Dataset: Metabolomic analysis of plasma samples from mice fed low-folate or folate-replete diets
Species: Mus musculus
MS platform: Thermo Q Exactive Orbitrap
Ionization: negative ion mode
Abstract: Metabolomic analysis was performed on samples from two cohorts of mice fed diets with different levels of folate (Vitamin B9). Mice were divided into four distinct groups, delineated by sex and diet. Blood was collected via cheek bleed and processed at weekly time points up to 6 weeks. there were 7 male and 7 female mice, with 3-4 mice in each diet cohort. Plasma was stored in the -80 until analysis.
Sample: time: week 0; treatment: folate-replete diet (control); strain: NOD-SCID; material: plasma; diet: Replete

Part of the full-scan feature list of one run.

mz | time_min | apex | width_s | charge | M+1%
92.048 | 9.04 | 3.6e5 | 9 | - | -
139.007 | 9.04 | 1.7e5 | 16 | - | -
224.066 | 9.04 | 1.2e5 | 12 | - | -
343.138 | 9.04 | 1.0e5 | 16 | - | -
168.051 | 9.04 | 8.9e4 | 115 | - | -
221.033 | 9.04 | 8.3e4 | 16 | - | -
633.178 | 9.04 | 6.9e4 | 52 | - | -
265.148 | 9.04 | 6.1e4 | 32 | - | -
520.157 | 9.04 | 5.9e4 | 10 | - | -
145.999 | 9.04 | 5.6e4 | 13 | - | -
114.020 | 9.04 | 4.0e4 | 8 | - | -
310.115 | 9.06 | 3.4e5 | 10 | - | -
303.063 | 9.06 | 3.3e5 | 10 | 1 | 12
153.017 | 9.06 | 8.3e4 | 5 | - | -
268.104 | 9.06 | 7.0e4 | 9 | - | -
144.111 | 9.06 | 5.7e4 | 42 | - | -
215.009 | 9.06 | 5.5e4 | 18 | - | -
169.124 | 9.06 | 4.0e4 | 22 | - | -
125.018 | 9.08 | 1.8e5 | 12 | - | -
424.068 | 9.08 | 7.6e4 | 12 | - | -
228.081 | 9.08 | 7.0e4 | 9 | - | -
253.218 | 9.08 | 6.9e4 | 7 | - | -
449.109 | 9.08 | 5.7e4 | 20 | - | -
331.114 | 9.08 | 5.4e4 | 12 | - | -
75.009 | 9.10 | 2.0e5 | 36 | - | -
218.811 | 9.10 | 1.2e5 | 12 | - | -
148.991 | 9.10 | 8.2e4 | 16 | - | -
248.066 | 9.10 | 6.0e4 | 10 | - | -
427.061 | 9.10 | 5.8e4 | 13 | - | -
261.150 | 9.10 | 5.1e4 | 24 | - | -
222.805 | 9.10 | 5.0e4 | 6 | - | -
219.809 | 9.10 | 5.0e4 | 14 | - | -
87.009 | 9.12 | 5.1e5 | 22 | - | -
145.061 | 9.12 | 3.1e5 | 7 | - | -
176.044 | 9.12 | 2.7e5 | 17 | - | -
205.053 | 9.12 | 1.8e5 | 17 | - | -
275.000 | 9.12 | 1.7e5 | 19 | - | -
73.030 | 9.12 | 1.3e5 | 36 | - | -
99.009 | 9.12 | 1.3e5 | 7 | - | -
212.055 | 9.12 | 5.7e4 | 6 | - | -
